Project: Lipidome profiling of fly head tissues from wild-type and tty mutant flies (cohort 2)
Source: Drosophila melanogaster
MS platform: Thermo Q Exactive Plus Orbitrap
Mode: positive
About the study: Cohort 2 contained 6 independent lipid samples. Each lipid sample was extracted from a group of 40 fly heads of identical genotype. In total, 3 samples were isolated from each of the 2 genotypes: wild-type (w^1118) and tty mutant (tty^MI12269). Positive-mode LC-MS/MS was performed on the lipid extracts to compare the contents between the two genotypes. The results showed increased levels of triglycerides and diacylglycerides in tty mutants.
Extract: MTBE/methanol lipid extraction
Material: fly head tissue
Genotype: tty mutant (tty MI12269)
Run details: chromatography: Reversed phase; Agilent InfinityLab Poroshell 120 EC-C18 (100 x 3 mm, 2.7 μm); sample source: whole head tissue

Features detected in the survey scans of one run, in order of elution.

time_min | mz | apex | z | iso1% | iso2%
11.68 | 824.444 | 5.7e5 | - | - | -
11.68 | 359.311 | 4.1e5 | - | - | -
11.68 | 439.339 | 2.5e5 | - | - | -
11.68 | 848.527 | 2.3e5 | 1 | 46 | -
11.68 | 354.336 | 2.2e5 | 1 | 35 | -
11.69 | 376.318 | 2.1e5 | - | - | -
11.69 | 790.312 | 1.4e5 | 1 | 33 | -
11.70 | 452.870 | 1.9e5 | - | - | -
11.70 | 511.455 | 2.6e5 | 1 | 22 | -
11.70 | 804.468 | 2.3e5 | 1 | 17 | -
11.70 | 495.269 | 1.8e5 | 1 | 32 | -
11.72 | 750.528 | 2.0e5 | - | - | -
11.72 | 454.867 | 1.5e5 | - | - | -
11.73 | 561.535 | 3.4e5 | 1 | 42 | -
11.73 | 812.293 | 1.9e5 | - | - | -
11.73 | 424.311 | 1.6e5 | - | - | -
11.73 | 603.449 | 1.5e5 | 1 | 39 | -
11.73 | 414.430 | 1.4e5 | - | - | -
11.75 | 436.342 | 7.0e5 | 1 | 25 | -
11.75 | 395.313 | 2.5e5 | - | - | -
11.75 | 751.030 | 1.8e5 | 2 | 49 | -
11.75 | 380.313 | 1.7e5 | 1 | 24 | -
11.75 | 846.426 | 1.6e5 | 1 | 59 | -
11.75 | 853.483 | 1.4e5 | - | - | -
11.76 | 423.308 | 6.2e5 | - | - | -
11.76 | 464.373 | 3.2e5 | 1 | 31 | -
11.76 | 433.307 | 2.2e5 | - | - | -
11.76 | 418.352 | 2.0e5 | - | - | -
11.77 | 778.462 | 2.2e5 | - | - | -
11.77 | 728.515 | 1.4e5 | 2 | 102 | -
11.77 | 393.314 | 1.4e5 | 1 | 29 | -
11.78 | 756.480 | 5.9e5 | 1 | 48 | -
11.79 | 429.240 | 2.1e5 | - | - | -
11.79 | 383.315 | 1.9e5 | 1 | 26 | -
11.80 | 416.373 | 8.0e5 | 1 | 29 | -
11.80 | 493.408 | 4.5e5 | - | - | -
11.80 | 444.404 | 2.9e5 | - | - | -
11.81 | 807.502 | 1.8e5 | - | - | -
11.81 | 365.302 | 1.6e5 | - | - | -
11.82 | 829.483 | 3.1e5 | 1 | 47 | -
